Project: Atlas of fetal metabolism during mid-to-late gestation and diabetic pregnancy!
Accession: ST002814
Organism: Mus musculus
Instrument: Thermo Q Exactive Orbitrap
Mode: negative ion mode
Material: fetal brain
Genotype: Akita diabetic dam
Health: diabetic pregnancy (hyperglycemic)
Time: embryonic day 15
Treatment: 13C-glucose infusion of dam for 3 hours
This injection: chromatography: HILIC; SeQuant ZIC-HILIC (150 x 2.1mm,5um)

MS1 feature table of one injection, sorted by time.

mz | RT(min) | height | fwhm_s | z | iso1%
336.866 | 17.39 | 3.1e4 | 228 | - | -
320.889 | 17.39 | 1.7e4 | 97 | - | -
234.931 | 17.39 | 1.6e4 | 270 | - | -
194.950 | 17.45 | 1.2e5 | 196 | - | -
294.909 | 17.45 | 5.2e4 | 157 | - | -
198.947 | 17.45 | 1.5e4 | 196 | - | -
222.913 | 17.51 | 1.0e5 | 283 | - | -
276.899 | 17.51 | 2.6e4 | 178 | - | -
256.914 | 17.51 | 1.2e4 | 224 | - | -
182.937 | 17.56 | 7.0e4 | 28 | - | -
376.858 | 17.56 | 5.0e4 | 147 | 1 | 16
272.017 | 17.56 | 2.8e4 | 297 | - | -
316.043 | 17.62 | 1.4e4 | 277 | - | -
94.969 | 17.62 | 1.3e4 | 41 | - | -
290.027 | 17.68 | 4.7e4 | 287 | - | -
460.840 | 17.68 | 2.2e4 | 48 | - | -
288.893 | 17.68 | 2.0e4 | 231 | - | -
520.805 | 17.68 | 1.6e4 | 111 | - | -
442.829 | 17.68 | 1.6e4 | 45 | - | -
180.956 | 17.74 | 8.1e4 | 287 | - | -
312.009 | 17.74 | 6.9e4 | 90 | - | -
342.870 | 17.74 | 2.4e4 | 48 | - | -
200.939 | 17.74 | 1.6e4 | 297 | - | -
234.943 | 17.80 | 5.4e4 | 59 | - | -
224.914 | 17.80 | 4.8e4 | 66 | - | -
316.891 | 17.80 | 3.3e4 | 42 | - | -
182.978 | 17.80 | 2.9e4 | 24 | - | -
182.945 | 17.80 | 2.4e4 | 114 | - | -
352.866 | 17.80 | 1.3e4 | 24 | - | -
258.946 | 17.80 | 1.1e4 | 87 | - | -
246.928 | 17.85 | 8.8e4 | 73 | - | -
300.914 | 17.85 | 4.5e4 | 38 | - | -
262.906 | 17.85 | 4.1e4 | 66 | - | -
306.895 | 17.85 | 2.9e4 | 73 | - | -
260.922 | 17.85 | 2.0e4 | 62 | - | -
118.007 | 17.85 | 1.5e4 | 241 | - | -
323.872 | 17.85 | 1.5e4 | 28 | - | -
355.998 | 17.85 | 1.5e4 | 42 | - | -
248.926 | 17.85 | 1.4e4 | 73 | - | -
300.902 | 17.85 | 1.4e4 | 122 | - | -
